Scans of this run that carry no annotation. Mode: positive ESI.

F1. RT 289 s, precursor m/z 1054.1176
366.1407	22
274.0939	27
261.1593	21
237.1218	22
206.0978	17
204.0870	51
186.0787	25
168.0672	25
159.0887	22
144.0637	18
139.0571	15
138.0543	100
136.0761	24
126.0552	30

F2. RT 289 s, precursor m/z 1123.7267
512.1886	25
366.1364	87
205.0907	25
204.0869	100
197.0428	19
186.0766	29
168.0681	25
160.0934	22
159.0876	21
139.0565	21
138.0557	93
136.0782	25
130.0636	22
126.0584	31

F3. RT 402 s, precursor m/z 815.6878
808.6584	11
778.8483	12
683.0013	12
662.7014	11
642.7026	12
582.8158	12
498.8004	12
255.1821	12
186.0776	11
185.0733	13
184.0731	100
175.9545	13
125.0018	14
115.0022	10

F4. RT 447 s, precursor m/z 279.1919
223.1958	7
193.0911	7
179.0820	8
167.0365	7
161.1015	7
151.0889	7
150.0266	10
149.0236	100
128.0594	7
121.1075	7
121.0309	16
91.0539	7
81.0683	7
80.0246	7

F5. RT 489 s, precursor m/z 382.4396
382.4418	100
260.1341	12
232.8974	7
215.2582	8
214.2512	32
212.2415	8
199.0056	8
188.9727	8
184.0671	8
152.1170	7
150.9620	10
140.9961	7
131.0881	8
98.9377	8

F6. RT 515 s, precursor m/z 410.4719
410.4711	100
333.1893	8
297.1481	8
264.2647	19
214.2599	10
208.0862	7
201.0240	8
184.0721	13
183.0705	7
183.0202	7
181.0509	7
173.0012	14
168.9534	8
131.0880	8

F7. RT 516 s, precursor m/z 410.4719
410.4723	100
265.2733	13
264.2661	17
242.2829	17
214.2532	11
214.1138	10
189.0046	11
185.0774	17
184.0757	19
170.9902	10
162.9133	11
128.9847	11
124.9989	17
111.0851	14

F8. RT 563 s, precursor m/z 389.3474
387.2974	13
387.2605	27
387.2106	13
236.1814	16
235.9187	19
195.1061	13
184.8883	19
179.1501	14
157.0834	14
149.0280	100
129.0619	14
122.0330	14
109.9681	15
109.0694	14

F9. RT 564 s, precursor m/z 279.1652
263.8949	8
249.1521	6
240.2743	7
236.1172	7
233.1401	8
221.2273	7
192.0931	8
178.0794	7
158.9901	6
150.0328	10
149.0270	100
121.1058	7
121.0308	12
95.0500	6

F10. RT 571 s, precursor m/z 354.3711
354.3717	100
294.3237	14
285.2962	42
284.2932	60
255.8993	14
203.1769	13
186.0758	12
175.1348	12
148.0908	12
139.1113	12
122.1090	13
115.0742	11
102.0902	12
97.1051	12

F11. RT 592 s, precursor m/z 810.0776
649.3933	20
533.3682	18
415.1446	21
377.2421	18
233.1682	41
221.0745	28
203.1268	63
200.1219	25
175.1318	29
172.0969	19
145.0849	25
117.0914	45
103.0407	21
87.0443	100

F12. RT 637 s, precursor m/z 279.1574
238.8742	12
221.1239	11
219.0576	16
204.0948	11
203.1030	11
202.0759	12
201.0480	13
191.0819	15
158.0799	13
155.0795	11
149.0228	100
123.0773	12
105.0726	15
87.0635	13

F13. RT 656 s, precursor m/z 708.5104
665.4584	11
664.4559	29
663.4538	65
609.3979	8
608.3909	32
607.3896	79
553.3364	14
552.3301	37
551.3270	100
497.2722	4
496.2675	33
495.2650	81
440.2047	6
439.2043	20

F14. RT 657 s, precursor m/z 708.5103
665.4558	16
664.4576	35
663.4548	64
609.3926	9
608.3947	45
607.3911	100
553.3329	14
552.3329	39
551.3285	93
497.2676	11
496.2653	39
495.2648	77
440.2077	11
439.1972	24

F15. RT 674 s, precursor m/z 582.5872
580.3501	31
579.3476	32
538.5501	18
537.5325	27
300.3094	21
299.3039	46
283.2809	26
282.2795	100
281.2987	24
267.9907	23
255.0594	15
196.1228	16
168.0019	16
134.0618	19

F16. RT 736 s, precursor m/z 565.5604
565.5663	13
563.3793	18
328.3332	16
327.3332	23
311.3130	24
310.3097	100
299.3064	21
283.2829	14
282.2791	62
281.2953	20
226.9543	18
162.9964	17
158.9664	18
130.8420	11

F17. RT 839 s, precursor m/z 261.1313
261.1294	100
259.1223	9
245.1572	10
236.0543	9
203.1409	13
189.0904	16
164.0717	9
161.0958	42
155.0586	11
133.0652	10
120.0882	10
117.0729	10
108.9675	10
107.0524	13

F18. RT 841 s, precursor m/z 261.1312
261.1315	100
189.0915	37
174.0995	20
165.0855	24
164.1070	23
164.0723	25
161.0943	25
149.0570	29
147.0787	21
133.1004	27
132.0584	23
122.0611	23
115.0576	22
107.0480	32

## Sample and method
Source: Homo sapiens
Acquired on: maXis
Study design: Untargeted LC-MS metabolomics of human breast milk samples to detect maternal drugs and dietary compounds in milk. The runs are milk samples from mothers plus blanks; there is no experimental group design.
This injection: method: RPLC positive mode, maXis impact HD; material: breast milk
Project: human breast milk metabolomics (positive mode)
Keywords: breast milk, prenatal, drugs
